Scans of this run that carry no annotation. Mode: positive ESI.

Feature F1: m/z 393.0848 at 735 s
strong (>30%): 308.1972 337.0240 393.0867
medium (5-30%): 151.0157 163.0156 175.0155 207.1131 239.0468 307.1849 374.2440

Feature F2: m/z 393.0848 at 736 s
strong (>30%): 308.2226 337.0464 374.2749 375.2886 376.2798
medium (5-30%): 290.1849 307.2293 309.2062
weak (<5%): 291.2576 306.2187

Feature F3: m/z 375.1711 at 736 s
strong (>30%): 319.1096 375.1726
medium (5-30%): 263.0472

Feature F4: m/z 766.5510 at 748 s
strong (>30%): 431.2000 487.2810
medium (5-30%): 375.1436
weak (<5%): 280.3027

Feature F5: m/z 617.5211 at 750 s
strong (>30%): 320.2650 532.3112 545.2756 559.5212 599.4929
medium (5-30%): 479.4639 533.3456 557.4644 600.5081 601.5101

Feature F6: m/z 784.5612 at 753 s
strong (>30%): 280.2022 298.1882 767.4933
medium (5-30%): 207.9365 263.2454 487.4402 577.6318 697.5315 699.3271 766.3786

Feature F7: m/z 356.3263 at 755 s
strong (>30%): 318.2405
medium (5-30%): 149.0596 150.0643 233.1171 234.1206 282.1332 320.2476
weak (<5%): 192.0742 293.2518 310.3250

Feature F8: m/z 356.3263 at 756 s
strong (>30%): 318.2345 338.2733
medium (5-30%): 233.1016 234.1200 283.2913 284.2367 300.1999 310.2121 320.2465 339.2713

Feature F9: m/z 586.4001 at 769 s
strong (>30%): 569.4312
medium (5-30%): 195.0782 219.1484 431.3029 487.3069 526.3395 544.4736 568.6835
weak (<5%): 474.4399 530.3149

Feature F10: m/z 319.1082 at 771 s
strong (>30%): 263.0470 319.1096

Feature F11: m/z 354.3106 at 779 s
strong (>30%): 102.9819 318.2625 336.2712
medium (5-30%): 175.1380 337.3120
weak (<5%): 233.1763 280.1802 294.2431 296.2690 298.1286

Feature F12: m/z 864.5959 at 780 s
strong (>30%): 509.3953 567.2371 679.6722 806.5492
medium (5-30%): 320.2945 531.4324 532.2764 763.6130 777.6929 821.5865

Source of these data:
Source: Homo sapiens
MS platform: LTQ Orbitrap Velos
Treatment: MERS-CoV delta4b mutant infection
Method: lipidomics, positive mode
Material: Calu-3 2B4 cells
Time: 18 hours
Data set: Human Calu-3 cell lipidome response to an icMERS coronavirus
